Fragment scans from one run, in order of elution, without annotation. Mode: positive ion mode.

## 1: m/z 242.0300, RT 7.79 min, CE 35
196.1008 3
200.8740 100
214.0544 7
218.8830 5
224.1569 11
224.9988 4

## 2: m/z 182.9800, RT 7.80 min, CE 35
141.8192 100
159.7348 3

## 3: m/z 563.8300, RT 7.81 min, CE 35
518.1392 100

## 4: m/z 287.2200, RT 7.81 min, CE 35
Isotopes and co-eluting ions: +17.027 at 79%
96.8913 3
110.9685 15
157.0000 3
175.0455 22
183.0147 14
199.1226 35
203.1785 12
227.1668 6
233.2920 27
241.1407 9
256.2728 24
257.1152 12
264.2406 24
269.1237 100
270.2347 9
281.1884 11

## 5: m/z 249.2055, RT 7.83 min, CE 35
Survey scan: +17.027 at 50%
114.8774 20
116.9036 10
158.9132 7
172.9915 100
175.0710 6
191.0551 2
202.9059 6
206.9853 3
220.7464 5
230.9947 8

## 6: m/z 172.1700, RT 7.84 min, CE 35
88.9880 10
125.8672 52
129.9221 67
139.9820 8
143.9811 72
148.9564 43
154.1555 100
155.1774 18
165.9312 34

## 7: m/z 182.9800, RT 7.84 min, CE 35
141.8403 100
159.6728 3

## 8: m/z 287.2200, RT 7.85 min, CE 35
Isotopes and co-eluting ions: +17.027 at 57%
105.0059 3
174.8601 4
185.1942 8
198.8981 29
208.1029 4
214.8033 11
224.8505 27
241.2892 6
242.0922 4
242.8314 10
245.8599 100
251.8734 35
255.0354 9
258.9611 8
260.2306 4
261.1058 13
266.7539 6
269.2356 24
270.1977 15
273.1758 15
274.7769 10
277.8820 38
280.2405 8

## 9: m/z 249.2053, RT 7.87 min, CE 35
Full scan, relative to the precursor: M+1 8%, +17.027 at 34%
100.9409 7
116.9055 6
158.8837 11
172.9501 100
190.2110 4
193.1915 8
203.0191 4
204.0944 2
220.9864 4
231.0528 13

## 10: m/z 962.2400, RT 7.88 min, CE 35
563.6260 78
735.4151 100
788.8703 79
873.3112 58
933.6458 65
943.2938 10
953.2576 28

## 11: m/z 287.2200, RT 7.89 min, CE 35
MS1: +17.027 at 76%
129.1650 22
146.9666 24
186.9548 33
198.8750 100
202.0960 11
202.8659 20
218.2279 30
225.2682 23
229.2204 19
241.8450 22
243.2489 31
245.8894 57
246.9453 52
254.2308 47
258.9813 21
269.0483 65
278.0866 68

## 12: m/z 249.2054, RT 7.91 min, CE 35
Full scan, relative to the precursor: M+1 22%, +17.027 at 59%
114.8626 27
116.8673 7
158.8270 6
173.0832 100
174.9504 11
189.1565 2
191.1929 4
193.2006 3
202.9667 6
205.0171 2
220.9270 5
230.9619 17

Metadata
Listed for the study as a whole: food metagenome, blank sample
Acquired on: LTQ-FT (Thermo Fisher Scientific)
This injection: organism: food metagenome; food: Bread
Dataset: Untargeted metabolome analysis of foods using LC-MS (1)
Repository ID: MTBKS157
